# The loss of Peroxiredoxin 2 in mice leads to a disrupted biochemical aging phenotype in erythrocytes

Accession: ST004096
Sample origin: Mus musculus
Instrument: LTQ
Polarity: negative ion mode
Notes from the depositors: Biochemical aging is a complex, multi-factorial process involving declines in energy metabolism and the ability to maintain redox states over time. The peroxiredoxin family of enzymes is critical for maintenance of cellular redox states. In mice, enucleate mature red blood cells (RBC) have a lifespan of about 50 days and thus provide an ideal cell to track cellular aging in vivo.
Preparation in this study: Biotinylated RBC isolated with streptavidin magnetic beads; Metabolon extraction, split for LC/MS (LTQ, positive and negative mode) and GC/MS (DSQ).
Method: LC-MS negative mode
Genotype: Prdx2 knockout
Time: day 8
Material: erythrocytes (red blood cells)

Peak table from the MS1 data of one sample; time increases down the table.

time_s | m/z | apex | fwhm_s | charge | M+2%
34 | 369.1 | 2.8e3 | 4 | - | -
34 | 716.4 | 1.1e3 | 3 | - | -
34 | 268.1 | 1.0e3 | 4 | - | -
34 | 352.9 | 1.1e4 | 2 | - | -
34 | 191.1 | 9.6e3 | 3 | - | -
34 | 334.9 | 3.1e3 | 2 | - | -
34 | 556.6 | 2.0e3 | 2 | - | -
34 | 520.5 | 1.8e3 | 1 | - | -
34 | 422.1 | 1.8e3 | 2 | - | -
34 | 272.0 | 1.6e3 | 2 | - | -
34 | 524.8 | 1.6e3 | 2 | - | -
34 | 286.1 | 1.4e3 | 2 | - | -
34 | 218.0 | 1.3e3 | 3 | - | -
35 | 522.1 | 7.3e3 | 4 | - | -
35 | 291.0 | 4.1e3 | 3 | - | -
35 | 275.1 | 3.6e3 | 3 | - | -
35 | 376.8 | 3.6e3 | 2 | - | -
35 | 579.1 | 2.4e3 | 2 | - | -
35 | 468.6 | 2.4e3 | 1 | - | -
35 | 300.9 | 1.7e3 | 3 | - | -
35 | 665.2 | 1.6e3 | 3 | 1 | -
36 | 354.1 | 1.3e4 | 3 | - | -
36 | 338.1 | 8.2e3 | 3 | - | -
36 | 451.8 | 4.8e3 | 4 | 1 | -
36 | 260.5 | 3.2e3 | 3 | - | -
36 | 619.7 | 2.1e3 | 3 | - | -
36 | 396.8 | 1.0e3 | 3 | 1 | -
36 | 342.5 | 9.4e2 | 3 | - | -
36 | 380.8 | 1.3e4 | 3 | - | -
36 | 117.2 | 1.1e4 | 3 | - | -
36 | 187.1 | 8.0e3 | 3 | - | -
36 | 289.1 | 6.5e3 | 3 | - | -
36 | 558.4 | 4.6e3 | 3 | - | -
36 | 366.2 | 4.3e3 | 2 | - | -
36 | 403.0 | 2.5e3 | 3 | - | -
36 | 484.8 | 2.4e3 | 3 | - | -
36 | 523.9 | 1.2e3 | 2 | - | -
36 | 374.7 | 1.1e3 | 3 | - | -
37 | 103.1 | 1.3e4 | 3 | - | -
37 | 366.9 | 1.2e4 | 2 | - | -
37 | 259.0 | 1.1e4 | 3 | - | -
37 | 285.0 | 9.4e3 | 3 | - | -
37 | 560.4 | 6.9e3 | 2 | - | -
37 | 487.9 | 6.4e3 | 3 | - | -
37 | 392.8 | 5.0e3 | 2 | - | -
37 | 424.7 | 4.8e3 | 3 | - | -
37 | 490.6 | 3.2e3 | 2 | - | -
37 | 552.5 | 2.9e3 | 3 | 1 | -
37 | 478.8 | 2.7e3 | 3 | - | -
37 | 533.4 | 2.1e3 | 3 | - | -
37 | 500.5 | 1.7e3 | 4 | - | -
37 | 251.2 | 1.7e3 | 2 | - | -
37 | 484.1 | 1.6e3 | 2 | - | -
37 | 261.4 | 1.6e3 | 4 | - | -
37 | 650.0 | 1.6e3 | 3 | - | -
37 | 587.8 | 1.6e3 | 2 | - | -
37 | 576.0 | 1.5e3 | 3 | - | -
37 | 729.8 | 1.2e3 | 2 | - | -
37 | 234.7 | 1.1e3 | 4 | - | -
37 | 674.1 | 1.1e3 | 4 | - | -
37 | 676.7 | 1.1e3 | 3 | - | -
37 | 748.4 | 1.0e3 | 2 | - | -
37 | 333.9 | 8.5e3 | 3 | - | -
37 | 684.4 | 7.4e3 | 2 | - | -
37 | 562.5 | 6.3e3 | 2 | - | -
37 | 358.2 | 5.4e3 | 3 | 1 | -
37 | 529.8 | 4.2e3 | 2 | - | -
37 | 425.9 | 4.0e3 | 3 | - | -
37 | 386.9 | 3.3e3 | 4 | - | -
37 | 627.7 | 2.4e3 | 3 | - | -
37 | 660.5 | 2.1e3 | 3 | - | -
37 | 437.9 | 1.6e3 | 2 | - | -
37 | 300.1 | 1.2e3 | 2 | - | -
37 | 717.4 | 1.2e3 | 2 | - | -
37 | 444.1 | 1.1e3 | 2 | - | -
37 | 651.7 | 1.1e3 | 2 | 1 | -
37 | 357.0 | 6.1e3 | 3 | - | -
37 | 701.6 | 5.5e3 | 3 | 1 | -
37 | 304.2 | 5.1e3 | 3 | - | -
37 | 178.1 | 4.7e3 | 2 | - | -
37 | 352.9 | 4.0e3 | 2 | - | -
37 | 799.8 | 1.9e3 | 3 | - | -
37 | 453.8 | 1.8e3 | 3 | - | -
37 | 299.2 | 1.2e3 | 7 | - | -
37 | 440.9 | 1.1e3 | 5 | - | -
38 | 282.2 | 1.1e4 | 3 | - | -
38 | 806.6 | 9.4e3 | 2 | - | -
38 | 662.6 | 5.1e3 | 3 | 1 | -
38 | 284.3 | 3.4e3 | 4 | - | -
38 | 256.4 | 2.2e3 | 3 | - | -
38 | 839.6 | 2.0e3 | 1 | - | -
38 | 244.0 | 8.7e3 | 3 | - | -
38 | 293.8 | 4.5e3 | 3 | - | -
38 | 258.0 | 3.6e3 | 2 | - | -
38 | 238.0 | 2.3e3 | 3 | - | -
38 | 421.9 | 2.2e3 | 2 | - | -
38 | 335.8 | 1.5e3 | 2 | - | -
38 | 638.7 | 9.4e2 | 3 | - | -
39 | 341.8 | 1.2e4 | 2 | - | -
39 | 382.9 | 9.6e3 | 2 | - | -
